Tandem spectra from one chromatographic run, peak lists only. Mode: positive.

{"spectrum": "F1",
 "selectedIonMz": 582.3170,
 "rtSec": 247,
 "mzs": [89.057,133.082,144.075,166.088,177.110,188.102,579.309,579.811,580.318,582.321],
 "intensities": [1,2,1,2,2,1,3,3,2,100]}

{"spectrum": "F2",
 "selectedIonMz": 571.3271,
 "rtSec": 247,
 "mzs": [89.058,133.084,144.074,166.087,177.109,188.101,210.113,221.135,232.125,265.161],
 "intensities": [74,100,70,88,60,46,31,30,20,10]}

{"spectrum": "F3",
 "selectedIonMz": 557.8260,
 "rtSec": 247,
 "mzs": [89.058,102.066,124.078,133.083,144.075,146.090,155.097,177.109,199.123,221.134],
 "intensities": [41,16,23,100,11,14,24,56,11,14]}

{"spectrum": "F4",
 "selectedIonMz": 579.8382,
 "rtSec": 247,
 "mzs": [89.058,133.083,144.074,166.088,177.110,188.101,210.113,221.135,232.128,578.294],
 "intensities": [53,100,76,85,61,39,47,24,20,14]}

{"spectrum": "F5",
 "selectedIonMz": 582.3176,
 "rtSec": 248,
 "mzs": [89.058,133.083,144.074,166.088,177.108,188.102,579.313,579.815,580.318,582.322],
 "intensities": [2,3,2,1,2,1,3,2,1,100]}

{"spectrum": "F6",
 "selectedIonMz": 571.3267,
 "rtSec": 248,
 "mzs": [89.058,133.083,144.075,166.088,177.109,188.100,210.112,221.136,232.126,254.139],
 "intensities": [75,95,70,100,74,67,38,26,17,14]}

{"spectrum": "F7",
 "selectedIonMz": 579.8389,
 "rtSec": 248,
 "mzs": [89.057,124.079,133.084,144.074,155.097,166.086,177.110,188.099,210.111,221.133],
 "intensities": [66,32,100,53,16,26,36,37,23,15]}

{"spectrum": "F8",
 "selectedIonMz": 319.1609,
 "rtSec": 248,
 "mzs": [106.062,132.078,134.058,135.064,148.073,149.076,166.084,176.067,194.078,195.082],
 "intensities": [25,9,31,21,100,18,62,29,55,10]}

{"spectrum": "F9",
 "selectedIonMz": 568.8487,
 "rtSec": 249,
 "mzs": [89.058,133.083,144.074,166.088,175.092,177.110,188.100,221.135,309.183,567.296],
 "intensities": [50,100,44,61,8,18,17,15,9,14]}

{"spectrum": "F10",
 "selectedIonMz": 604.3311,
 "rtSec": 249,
 "mzs": [89.058,133.084,144.074,166.086,177.109,188.100,601.326,601.832,602.327,604.335],
 "intensities": [2,2,2,2,2,2,3,2,1,100]}

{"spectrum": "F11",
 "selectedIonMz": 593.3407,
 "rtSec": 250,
 "mzs": [89.058,133.083,134.087,144.075,166.087,177.109,188.100,210.113,221.136,232.127],
 "intensities": [70,100,7,94,85,51,52,21,12,12]}

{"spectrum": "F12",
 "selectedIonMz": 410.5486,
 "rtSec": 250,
 "mzs": [89.059,177.112,182.076,196.085,240.110,262.118,301.150,321.116,365.143,408.880],
 "intensities": [14,13,9,14,18,18,11,13,11,100]}

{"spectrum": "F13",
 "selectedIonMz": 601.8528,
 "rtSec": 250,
 "mzs": [89.057,133.084,144.074,155.097,166.087,177.109,188.102,210.115,221.135,593.342],
 "intensities": [87,100,60,23,59,100,30,34,41,37]}

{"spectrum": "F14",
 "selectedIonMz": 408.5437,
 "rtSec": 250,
 "mzs": [89.059,102.067,126.088,133.083,174.068,233.066,251.081,262.121,315.157,331.096],
 "intensities": [67,32,26,100,30,36,37,39,39,27]}

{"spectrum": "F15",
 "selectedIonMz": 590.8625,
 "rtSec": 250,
 "mzs": [89.058,133.083,144.074,166.087,177.110,188.101,210.113,221.137,232.126,589.310],
 "intensities": [63,100,60,64,82,41,20,25,28,17]}

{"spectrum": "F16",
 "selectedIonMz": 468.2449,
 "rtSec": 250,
 "mzs": [110.070,124.076,156.077,163.027,271.142,285.156,343.162,344.169,345.173,468.249],
 "intensities": [11,7,9,6,7,14,17,100,25,5]}

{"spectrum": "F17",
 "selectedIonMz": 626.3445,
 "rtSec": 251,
 "mzs": [89.059,133.084,144.075,166.088,177.110,623.032,623.341,623.840,624.034,626.349],
 "intensities": [2,1,2,2,1,12,4,1,3,100]}

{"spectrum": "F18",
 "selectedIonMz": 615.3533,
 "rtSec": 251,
 "mzs": [89.058,133.083,144.075,166.087,177.110,188.099,210.113,221.136,232.129,254.142],
 "intensities": [83,100,87,61,59,57,41,17,20,12]}

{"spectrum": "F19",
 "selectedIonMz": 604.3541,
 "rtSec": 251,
 "mzs": [89.058,102.065,124.079,133.083,146.091,155.096,166.088,177.109,199.121,221.135],
 "intensities": [42,14,20,100,16,14,6,41,14,16]}

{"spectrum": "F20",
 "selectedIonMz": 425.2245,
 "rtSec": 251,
 "mzs": [89.058,120.078,124.073,144.076,166.086,177.109,210.118,218.098,423.221,425.227],
 "intensities": [6,5,6,5,7,5,6,7,69,100]}

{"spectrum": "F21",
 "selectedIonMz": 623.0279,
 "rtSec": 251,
 "mzs": [133.084,144.075,393.967,413.977,455.986,475.991,477.990,540.005,558.018,623.032],
 "intensities": [11,10,17,9,11,10,26,69,26,100]}

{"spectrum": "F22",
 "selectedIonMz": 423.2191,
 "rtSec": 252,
 "mzs": [73.027,89.059,133.084,144.073,166.087,177.109,379.132,393.212,420.733,423.220],
 "intensities": [14,30,30,18,8,26,7,7,12,100]}

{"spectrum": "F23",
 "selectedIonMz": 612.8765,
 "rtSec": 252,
 "mzs": [89.058,133.083,134.086,144.074,166.087,177.110,188.100,210.112,221.136,232.126],
 "intensities": [85,100,16,69,87,76,41,23,19,18]}

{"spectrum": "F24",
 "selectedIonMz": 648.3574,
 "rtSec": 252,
 "mzs": [89.058,133.084,144.074,166.088,188.100,210.113,232.125,645.350,645.867,648.362],
 "intensities": [2,3,3,3,2,1,1,3,3,100]}

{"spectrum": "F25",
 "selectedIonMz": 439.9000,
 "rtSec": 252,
 "mzs": [133.084,177.108,196.082,218.096,251.078,277.100,423.220,437.898,438.232,439.903],
 "intensities": [4,4,2,3,2,3,4,57,46,100]}

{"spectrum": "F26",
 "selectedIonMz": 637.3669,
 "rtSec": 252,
 "mzs": [89.058,133.083,144.074,166.088,177.110,188.100,210.113,221.136,232.127,254.141],
 "intensities": [47,100,53,56,66,56,32,26,20,17]}

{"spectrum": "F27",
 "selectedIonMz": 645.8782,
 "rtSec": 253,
 "mzs": [89.059,133.083,144.076,166.088,177.111,188.101,210.114,221.135,232.128,644.010],
 "intensities": [18,100,31,41,36,22,30,21,27,72]}

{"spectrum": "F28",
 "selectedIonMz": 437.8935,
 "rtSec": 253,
 "mzs": [89.057,102.064,124.079,133.082,144.074,166.089,177.110,221.135,423.218,437.895],
 "intensities": [32,9,13,59,20,11,24,9,9,100]}

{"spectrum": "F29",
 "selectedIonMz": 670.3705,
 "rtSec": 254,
 "mzs": [89.058,133.083,144.074,166.087,188.099,221.133,667.366,667.880,668.369,670.375],
 "intensities": [3,5,2,3,2,1,3,2,1,100]}

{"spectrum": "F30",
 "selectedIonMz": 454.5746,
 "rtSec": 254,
 "mzs": [89.058,133.083,144.075,166.088,177.109,188.100,221.134,437.897,438.233,452.908],
 "intensities": [11,12,8,9,11,5,4,8,4,100]}

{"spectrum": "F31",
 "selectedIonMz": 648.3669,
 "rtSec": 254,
 "mzs": [89.058,117.088,133.083,146.091,155.096,177.109,199.122,221.136,645.349,648.362],
 "intensities": [23,4,43,4,10,25,6,12,4,100]}

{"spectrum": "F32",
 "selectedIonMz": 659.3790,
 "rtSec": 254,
 "mzs": [89.058,133.083,144.074,166.087,177.109,188.101,210.113,221.136,232.126,254.142],
 "intensities": [60,100,62,72,79,42,45,30,21,16]}

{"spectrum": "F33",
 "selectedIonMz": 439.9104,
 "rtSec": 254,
 "mzs": [89.058,102.066,124.078,133.083,144.075,166.091,177.111,437.238,437.898,438.233],
 "intensities": [86,25,52,100,32,12,24,16,60,28]}

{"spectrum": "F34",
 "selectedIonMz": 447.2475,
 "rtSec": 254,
 "mzs": [89.058,133.083,137.061,144.074,166.087,177.110,188.102,221.137,232.124,283.173],
 "intensities": [64,100,14,39,34,39,18,19,10,12]}

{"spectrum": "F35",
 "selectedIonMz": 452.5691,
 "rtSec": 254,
 "mzs": [73.027,87.043,89.058,124.078,133.083,144.074,166.085,177.109,188.098,393.204],
 "intensities": [16,18,83,22,100,67,26,62,21,17]}

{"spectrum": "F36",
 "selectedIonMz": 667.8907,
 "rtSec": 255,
 "mzs": [89.058,133.083,155.098,166.086,177.108,199.121,221.135,232.124,622.031,667.885],
 "intensities": [75,100,37,34,86,25,36,26,27,41]}

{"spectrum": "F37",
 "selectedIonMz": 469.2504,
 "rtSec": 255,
 "mzs": [89.058,133.083,144.075,166.086,177.110,344.167,345.173,452.907,467.248,469.253],
 "intensities": [4,5,4,3,3,5,2,3,40,100]}

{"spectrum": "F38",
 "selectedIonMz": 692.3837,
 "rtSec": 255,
 "mzs": [133.082,144.075,166.086,177.111,188.101,210.113,254.140,689.381,689.895,692.389],
 "intensities": [4,3,3,3,2,3,2,3,2,100]}

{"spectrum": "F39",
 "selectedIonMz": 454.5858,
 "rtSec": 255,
 "mzs": [89.058,102.065,133.083,144.074,146.091,166.088,177.110,221.136,393.209,452.905],
 "intensities": [63,20,100,29,15,18,50,15,17,48]}

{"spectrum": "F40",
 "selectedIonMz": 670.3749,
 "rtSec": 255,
 "mzs": [89.058,102.066,124.078,133.083,155.094,177.109,199.123,221.137,265.163,670.374],
 "intensities": [25,5,9,54,8,30,7,16,6,100]}

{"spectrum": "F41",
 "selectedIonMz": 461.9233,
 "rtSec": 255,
 "mzs": [89.058,133.083,137.059,144.074,166.088,177.109,188.099,210.114,221.137,232.126],
 "intensities": [85,100,18,82,83,80,28,16,18,23]}

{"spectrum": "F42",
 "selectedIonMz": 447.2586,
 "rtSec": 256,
 "mzs": [80.053,89.058,102.065,124.077,133.084,144.073,146.090,155.096,177.108,221.138],
 "intensities": [27,92,36,37,100,17,12,17,21,11]}

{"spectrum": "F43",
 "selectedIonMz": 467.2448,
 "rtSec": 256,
 "mzs": [89.058,133.083,144.074,166.085,177.110,188.101,210.115,464.258,464.759,467.248],
 "intensities": [16,27,11,11,26,10,8,11,15,100]}

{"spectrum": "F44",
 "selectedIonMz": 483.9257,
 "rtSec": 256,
 "mzs": [89.058,133.083,144.074,166.088,177.109,210.113,221.135,481.924,482.257,483.929],
 "intensities": [3,4,4,3,2,1,1,37,24,100]}

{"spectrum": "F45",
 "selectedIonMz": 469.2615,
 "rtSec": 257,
 "mzs": [80.054,89.058,102.065,124.079,133.084,144.075,166.087,177.109,221.137,467.246],
 "intensities": [14,71,24,23,100,26,32,44,13,48]}

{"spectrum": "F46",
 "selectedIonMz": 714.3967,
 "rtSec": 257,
 "mzs": [133.084,166.087,177.111,188.103,210.114,232.126,711.394,711.915,712.414,714.402],
 "intensities": [3,2,2,3,2,3,3,4,3,100]}

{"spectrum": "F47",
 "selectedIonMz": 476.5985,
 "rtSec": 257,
 "mzs": [89.058,133.083,144.074,166.087,177.108,178.111,188.100,210.113,221.136,232.126],
 "intensities": [62,100,96,64,43,15,47,18,22,15]}

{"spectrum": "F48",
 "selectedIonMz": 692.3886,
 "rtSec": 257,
 "mzs": [89.058,133.083,144.074,155.098,175.095,177.109,199.121,221.136,243.148,692.388],
 "intensities": [19,44,6,8,7,38,9,15,5,100]}

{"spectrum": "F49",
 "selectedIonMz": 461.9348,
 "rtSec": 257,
 "mzs": [73.027,80.053,89.058,102.065,124.078,133.083,134.086,144.075,166.086,177.109],
 "intensities": [25,22,99,52,42,100,15,15,15,38]}

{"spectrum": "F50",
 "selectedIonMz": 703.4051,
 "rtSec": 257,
 "mzs": [89.058,133.084,144.075,166.087,177.108,188.100,210.114,221.137,232.127,644.008],
 "intensities": [36,100,50,40,63,45,37,26,29,24]}

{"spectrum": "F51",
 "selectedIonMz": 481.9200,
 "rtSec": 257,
 "mzs": [80.053,89.058,102.065,124.078,133.084,144.074,166.087,177.110,221.136,481.924],
 "intensities": [9,37,14,15,47,21,10,21,11,100]}

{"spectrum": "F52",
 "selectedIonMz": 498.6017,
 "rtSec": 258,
 "mzs": [89.060,133.084,144.075,166.087,177.110,188.100,210.113,496.599,496.933,498.605],
 "intensities": [1,3,2,2,2,1,1,30,22,100]}

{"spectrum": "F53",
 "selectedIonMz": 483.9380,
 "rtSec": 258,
 "mzs": [89.058,102.065,124.078,133.084,144.074,146.092,166.088,177.110,481.924,482.257],
 "intensities": [64,23,29,100,41,15,27,52,45,45]}

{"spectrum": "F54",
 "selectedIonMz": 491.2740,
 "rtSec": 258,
 "mzs": [89.058,133.083,137.062,144.074,166.087,177.110,188.101,210.113,221.136,232.125],
 "intensities": [67,98,11,100,60,60,30,27,16,17]}

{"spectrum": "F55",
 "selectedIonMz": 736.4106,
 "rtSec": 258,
 "mzs": [133.084,166.087,188.100,210.115,221.136,232.126,644.013,733.409,733.936,736.415],
 "intensities": [4,3,3,3,3,3,8,3,4,100]}

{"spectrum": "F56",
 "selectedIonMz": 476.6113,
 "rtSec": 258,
 "mzs": [73.027,80.054,89.058,102.066,124.078,133.083,144.074,155.097,166.087,177.109],
 "intensities": [24,10,80,56,54,100,19,11,11,43]}

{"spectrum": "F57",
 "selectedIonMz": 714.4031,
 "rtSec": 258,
 "mzs": [89.058,133.083,144.073,155.096,166.086,168.104,177.109,221.135,711.923,714.402],
 "intensities": [16,32,6,14,6,4,33,13,5,100]}

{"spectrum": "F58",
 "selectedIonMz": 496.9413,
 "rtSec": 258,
 "mzs": [89.058,102.065,124.079,133.084,144.074,166.089,177.110,188.101,210.114,496.935],
 "intensities": [37,10,14,53,33,17,19,18,7,100]}

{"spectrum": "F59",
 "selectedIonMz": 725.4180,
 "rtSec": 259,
 "mzs": [89.058,133.082,144.075,166.086,177.109,188.102,210.112,221.137,254.140,276.153],
 "intensities": [59,100,35,91,67,23,39,25,31,22]}

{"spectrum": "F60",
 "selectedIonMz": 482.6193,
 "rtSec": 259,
 "mzs": [80.053,89.058,102.065,124.078,133.084,144.073,146.091,155.098,166.086,177.108],
 "intensities": [15,81,25,34,100,33,20,13,23,55]}

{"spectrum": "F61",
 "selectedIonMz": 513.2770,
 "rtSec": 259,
 "mzs": [89.058,133.083,144.074,166.089,177.109,188.099,210.112,511.275,511.609,513.280],
 "intensities": [2,2,2,2,2,1,1,23,19,100]}

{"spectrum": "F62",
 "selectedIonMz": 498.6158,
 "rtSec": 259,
 "mzs": [89.058,102.066,124.077,133.084,144.075,166.086,177.109,188.100,496.597,496.935],
 "intensities": [65,30,19,100,36,30,54,20,47,35]}

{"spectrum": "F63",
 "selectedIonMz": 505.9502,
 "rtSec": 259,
 "mzs": [89.058,124.079,133.083,137.061,144.075,166.087,177.109,188.101,210.113,221.137],
 "intensities": [58,15,88,17,100,55,55,30,18,33]}

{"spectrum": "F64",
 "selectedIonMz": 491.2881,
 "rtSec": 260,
 "mzs": [73.026,80.053,89.058,102.066,124.078,133.083,144.075,146.090,155.096,177.109],
 "intensities": [16,14,59,29,27,100,14,13,11,32]}

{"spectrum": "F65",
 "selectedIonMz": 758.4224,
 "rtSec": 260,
 "mzs": [89.059,133.084,166.088,177.110,188.100,755.419,755.949,756.429,756.458,758.429],
 "intensities": [4,7,3,7,3,3,6,3,3,100]}

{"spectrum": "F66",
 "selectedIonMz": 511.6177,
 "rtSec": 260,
 "mzs": [89.058,102.065,124.078,133.083,144.074,166.087,177.109,188.101,221.136,508.786],
 "intensities": [53,16,14,100,29,37,44,29,21,14]}

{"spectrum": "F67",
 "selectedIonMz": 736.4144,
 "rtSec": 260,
 "mzs": [89.058,133.084,177.109,210.115,221.136,243.146,265.168,644.012,645.013,736.415],
 "intensities": [26,54,32,8,14,9,8,63,18,100]}

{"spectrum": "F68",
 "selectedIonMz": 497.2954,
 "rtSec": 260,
 "mzs": [89.058,102.066,124.079,133.084,144.074,146.092,166.088,177.109,188.100,393.206],
 "intensities": [60,13,34,100,27,12,25,52,10,11]}

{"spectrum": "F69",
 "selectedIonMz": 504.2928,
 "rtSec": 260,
 "mzs": [80.053,89.058,102.065,124.078,133.083,144.074,146.091,166.087,177.109,221.136],
 "intensities": [14,67,33,39,100,29,14,27,46,12]}

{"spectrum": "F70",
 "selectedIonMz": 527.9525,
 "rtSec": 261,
 "mzs": [89.058,133.083,144.074,166.087,177.110,188.099,232.127,525.949,526.284,527.955],
 "intensities": [2,4,4,2,2,1,1,23,15,100]}

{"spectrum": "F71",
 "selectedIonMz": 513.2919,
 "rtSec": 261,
 "mzs": [89.058,102.065,124.079,133.083,144.074,146.090,166.087,177.109,511.273,511.605],
 "intensities": [71,28,28,100,33,20,29,44,38,26]}

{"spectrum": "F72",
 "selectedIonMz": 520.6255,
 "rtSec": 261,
 "mzs": [89.058,133.083,144.074,166.088,177.109,188.100,210.113,221.135,232.125,254.140],
 "intensities": [68,100,96,59,80,47,28,32,20,20]}

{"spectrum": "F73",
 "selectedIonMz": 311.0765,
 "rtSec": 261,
 "mzs": [92.047,108.042,125.056,141.052,154.058,156.008,156.074,173.055,245.100,311.080],
 "intensities": [47,53,8,9,12,23,100,14,7,7]}

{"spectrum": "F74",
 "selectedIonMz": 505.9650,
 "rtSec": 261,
 "mzs": [73.027,80.053,89.058,102.066,124.078,133.083,144.073,146.091,155.098,177.109],
 "intensities": [13,17,56,42,38,100,12,14,10,45]}

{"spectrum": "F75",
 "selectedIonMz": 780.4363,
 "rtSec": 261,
 "mzs": [89.058,117.088,133.083,157.080,177.110,188.099,221.134,769.455,777.962,780.441],
 "intensities": [5,4,17,6,16,6,8,4,8,100]}

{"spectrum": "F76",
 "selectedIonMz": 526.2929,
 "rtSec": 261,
 "mzs": [89.058,102.065,124.078,133.083,144.074,146.092,166.087,177.109,188.100,221.135],
 "intensities": [72,15,21,100,57,17,42,52,27,22]}

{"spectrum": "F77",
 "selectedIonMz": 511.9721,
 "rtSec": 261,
 "mzs": [89.058,102.065,124.078,133.084,144.074,146.090,166.087,177.108,188.100,221.135],
 "intensities": [73,16,36,100,21,12,33,53,32,16]}

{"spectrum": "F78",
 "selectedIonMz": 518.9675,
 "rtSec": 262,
 "mzs": [73.028,80.053,89.058,102.066,124.079,133.084,144.075,146.091,166.087,177.110],
 "intensities": [9,18,66,43,30,100,20,8,17,36]}

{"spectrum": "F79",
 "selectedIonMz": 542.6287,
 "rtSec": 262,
 "mzs": [89.058,102.067,133.083,144.074,166.087,177.109,188.100,540.626,540.959,542.631],
 "intensities": [5,1,6,4,4,3,2,19,12,100]}

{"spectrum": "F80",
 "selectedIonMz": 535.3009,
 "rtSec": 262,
 "mzs": [89.057,102.065,124.078,133.083,144.074,166.087,177.109,188.099,210.115,221.136],
 "intensities": [58,20,24,100,37,31,54,19,16,20]}

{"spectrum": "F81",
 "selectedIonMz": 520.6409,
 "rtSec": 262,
 "mzs": [80.052,89.058,102.066,124.077,133.083,144.075,146.091,155.096,177.109,221.137],
 "intensities": [10,51,36,30,100,18,19,19,40,13]}

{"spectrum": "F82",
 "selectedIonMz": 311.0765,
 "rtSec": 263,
 "mzs": [92.048,108.042,127.045,154.059,156.008,156.074,173.055,218.021,245.101,311.078],
 "intensities": [46,73,7,16,28,100,14,9,11,10]}

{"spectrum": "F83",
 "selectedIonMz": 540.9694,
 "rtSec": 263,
 "mzs": [89.057,102.065,124.078,133.083,144.074,146.091,166.087,177.109,188.100,221.136],
 "intensities": [61,27,31,100,59,19,37,53,22,22]}

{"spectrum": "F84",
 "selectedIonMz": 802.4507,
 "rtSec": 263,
 "mzs": [117.089,133.084,155.099,177.109,221.136,265.163,799.452,799.978,800.477,802.457],
 "intensities": [5,21,5,18,16,8,7,9,9,100]}

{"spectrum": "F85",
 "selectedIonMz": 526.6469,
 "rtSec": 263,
 "mzs": [89.057,102.064,124.079,133.083,144.074,146.090,166.087,177.109,188.100,221.136],
 "intensities": [68,27,28,100,48,16,37,41,19,18]}

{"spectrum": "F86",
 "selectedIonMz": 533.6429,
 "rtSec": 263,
 "mzs": [89.058,102.066,124.078,133.083,144.075,146.092,155.096,166.087,177.110,188.100],
 "intensities": [51,35,26,100,15,15,20,18,50,13]}

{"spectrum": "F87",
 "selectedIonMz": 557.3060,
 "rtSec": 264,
 "mzs": [89.058,124.079,133.083,144.074,166.087,177.109,188.101,555.301,555.635,557.307],
 "intensities": [13,6,23,10,11,11,6,17,12,100]}

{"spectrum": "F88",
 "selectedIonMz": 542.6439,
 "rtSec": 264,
 "mzs": [89.058,102.065,124.079,133.084,144.073,146.092,166.088,177.109,221.135,540.622],
 "intensities": [67,29,22,100,47,20,23,51,19,22]}

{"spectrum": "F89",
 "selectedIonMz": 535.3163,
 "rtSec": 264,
 "mzs": [73.027,80.053,89.058,102.066,124.078,133.083,144.074,155.095,166.087,177.110],
 "intensities": [13,21,56,48,53,100,14,23,15,51]}

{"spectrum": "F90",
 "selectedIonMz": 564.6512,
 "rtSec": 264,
 "mzs": [89.058,133.083,144.074,166.087,177.110,188.100,210.113,221.135,232.127,254.139],
 "intensities": [69,100,82,64,61,47,41,20,34,20]}

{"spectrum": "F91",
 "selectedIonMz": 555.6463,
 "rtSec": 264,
 "mzs": [89.058,102.065,124.078,133.083,144.074,166.087,177.109,188.100,210.114,221.137],
 "intensities": [48,22,27,100,39,27,64,22,16,16]}

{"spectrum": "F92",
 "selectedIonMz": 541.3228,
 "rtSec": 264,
 "mzs": [89.058,102.065,124.079,133.083,144.074,146.093,166.087,177.110,188.099,221.135],
 "intensities": [73,35,30,100,52,17,47,92,16,33]}

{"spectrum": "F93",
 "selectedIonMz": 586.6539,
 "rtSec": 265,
 "mzs": [166.087,343.163,466.234,467.240,584.652,584.987,586.658],
 "intensities": [3,100,15,20,13,9,92]}

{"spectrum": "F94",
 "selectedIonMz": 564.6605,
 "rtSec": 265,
 "mzs": [80.053,89.058,102.066,124.078,133.083,144.075,146.091,155.097,166.088,177.109],
 "intensities": [15,57,28,30,100,19,18,21,18,39]}

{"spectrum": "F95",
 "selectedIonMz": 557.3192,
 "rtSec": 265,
 "mzs": [89.058,102.065,124.079,133.083,144.074,166.087,177.109,188.100,221.136,555.300],
 "intensities": [51,21,27,100,39,39,55,26,21,15]}

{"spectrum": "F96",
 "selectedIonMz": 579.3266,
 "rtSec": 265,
 "mzs": [89.058,102.065,133.083,144.074,166.087,177.109,188.100,210.114,221.135,232.126],
 "intensities": [48,24,100,57,55,56,36,31,22,23]}

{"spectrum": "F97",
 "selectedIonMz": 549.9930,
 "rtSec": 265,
 "mzs": [80.053,89.058,102.065,124.078,133.083,146.091,155.096,166.087,177.109,221.136],
 "intensities": [13,41,25,26,100,14,27,25,59,14]}

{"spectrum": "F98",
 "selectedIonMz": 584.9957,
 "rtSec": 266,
 "mzs": [89.058,124.078,133.084,144.074,166.087,177.109,188.100,210.114,221.135,584.988],
 "intensities": [61,21,100,56,52,55,39,24,29,54]}

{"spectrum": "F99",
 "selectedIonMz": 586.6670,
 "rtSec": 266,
 "mzs": [89.058,133.083,144.074,166.087,177.110,188.101,343.163,466.232,467.240,584.652],
 "intensities": [14,23,10,12,15,6,100,13,16,7]}

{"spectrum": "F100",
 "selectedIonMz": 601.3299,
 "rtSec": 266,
 "mzs": [89.058,133.083,144.075,166.088,177.109,188.100,210.112,599.327,599.661,601.333],
 "intensities": [8,15,8,8,8,7,5,13,11,100]}

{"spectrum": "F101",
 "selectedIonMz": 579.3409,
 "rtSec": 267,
 "mzs": [89.058,102.066,124.078,133.083,144.074,146.091,155.096,166.087,177.109,221.135],
 "intensities": [47,27,29,100,14,17,20,17,53,15]}

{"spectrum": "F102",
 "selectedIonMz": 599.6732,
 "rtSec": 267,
 "mzs": [89.058,124.078,133.083,144.075,146.092,166.087,177.109,188.101,210.115,221.136],
 "intensities": [57,23,100,49,22,40,53,30,19,27]}

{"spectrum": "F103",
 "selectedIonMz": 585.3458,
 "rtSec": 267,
 "mzs": [89.058,102.065,124.078,133.084,144.075,166.087,177.110,188.099,221.136,343.163],
 "intensities": [69,20,34,100,46,44,53,29,17,18]}

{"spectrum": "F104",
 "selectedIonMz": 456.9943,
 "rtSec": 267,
 "mzs": [89.058,124.078,133.082,144.074,166.087,177.109,196.082,455.240,455.493,456.998],
 "intensities": [58,36,100,62,35,47,38,73,67,44]}

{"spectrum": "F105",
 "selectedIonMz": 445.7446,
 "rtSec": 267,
 "mzs": [73.027,80.054,87.042,89.058,102.065,111.070,124.077,133.082,166.088,177.110],
 "intensities": [33,23,18,100,40,14,54,94,14,29]}

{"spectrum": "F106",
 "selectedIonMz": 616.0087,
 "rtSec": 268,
 "mzs": [89.057,133.082,144.073,166.086,177.107,188.099,210.112,613.997,614.331,616.003],
 "intensities": [13,25,11,14,15,7,6,10,12,100]}

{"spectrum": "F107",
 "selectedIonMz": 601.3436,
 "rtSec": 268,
 "mzs": [89.057,102.065,124.077,133.082,144.073,166.086,177.108,188.099,210.110,221.133],
 "intensities": [62,27,39,100,42,58,67,38,18,17]}

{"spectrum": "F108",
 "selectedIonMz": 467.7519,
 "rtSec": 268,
 "mzs": [73.027,89.057,102.065,124.077,133.082,144.073,166.086,177.108,466.242,467.747],
 "intensities": [30,99,32,48,100,44,38,57,55,62]}

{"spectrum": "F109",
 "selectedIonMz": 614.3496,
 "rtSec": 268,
 "mzs": [89.057,124.077,133.082,144.073,155.095,166.085,177.108,188.099,210.111,221.134],
 "intensities": [56,25,100,46,24,39,44,29,19,19]}

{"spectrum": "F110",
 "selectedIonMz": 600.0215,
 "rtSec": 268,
 "mzs": [87.042,89.057,102.065,124.076,133.082,144.073,166.085,177.108,188.099,210.111],
 "intensities": [19,61,22,22,100,43,51,54,27,24]}

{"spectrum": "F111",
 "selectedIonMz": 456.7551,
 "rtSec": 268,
 "mzs": [73.027,80.052,87.041,89.057,102.064,124.077,133.082,155.094,177.109,178.113],
 "intensities": [14,36,18,83,38,31,100,25,29,14]}

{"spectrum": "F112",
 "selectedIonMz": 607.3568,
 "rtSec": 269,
 "mzs": [89.057,102.064,124.077,133.082,144.072,146.090,155.095,166.086,177.108,221.133],
 "intensities": [49,21,29,100,13,14,16,13,50,17]}

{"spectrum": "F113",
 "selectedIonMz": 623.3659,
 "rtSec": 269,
 "mzs": [89.055,102.062,124.074,133.079,144.070,146.087,155.092,166.082,177.104,221.129],
 "intensities": [44,19,34,100,19,18,25,22,55,23]}

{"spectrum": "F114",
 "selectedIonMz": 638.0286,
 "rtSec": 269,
 "mzs": [89.055,102.063,124.075,133.080,144.071,155.092,166.082,177.104,188.095,210.107],
 "intensities": [47,21,24,100,37,27,42,62,28,24]}

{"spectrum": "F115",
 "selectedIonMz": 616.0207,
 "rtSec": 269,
 "mzs": [89.055,102.063,124.075,133.080,144.071,146.087,166.083,177.104,188.095,221.129],
 "intensities": [56,17,22,100,31,12,40,53,31,20]}

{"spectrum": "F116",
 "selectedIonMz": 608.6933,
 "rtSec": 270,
 "mzs": [89.055,102.063,124.075,133.080,144.069,146.087,155.092,166.083,177.104,221.129],
 "intensities": [50,28,33,100,14,18,32,23,59,22]}

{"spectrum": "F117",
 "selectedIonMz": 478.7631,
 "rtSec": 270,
 "mzs": [73.025,80.050,87.040,89.055,102.063,124.074,133.080,144.070,146.086,177.104],
 "intensities": [16,17,16,68,43,36,100,21,13,38]}

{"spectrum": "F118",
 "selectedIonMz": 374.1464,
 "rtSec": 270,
 "mzs": [215.016,230.040,231.047,243.046,244.050,249.057,272.073,295.086,356.128,357.130],
 "intensities": [10,14,30,56,11,5,9,4,100,19]}

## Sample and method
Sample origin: Homo sapiens
MS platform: maXis
Material: feces
Clinical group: inflammatory bowel disease
Dataset: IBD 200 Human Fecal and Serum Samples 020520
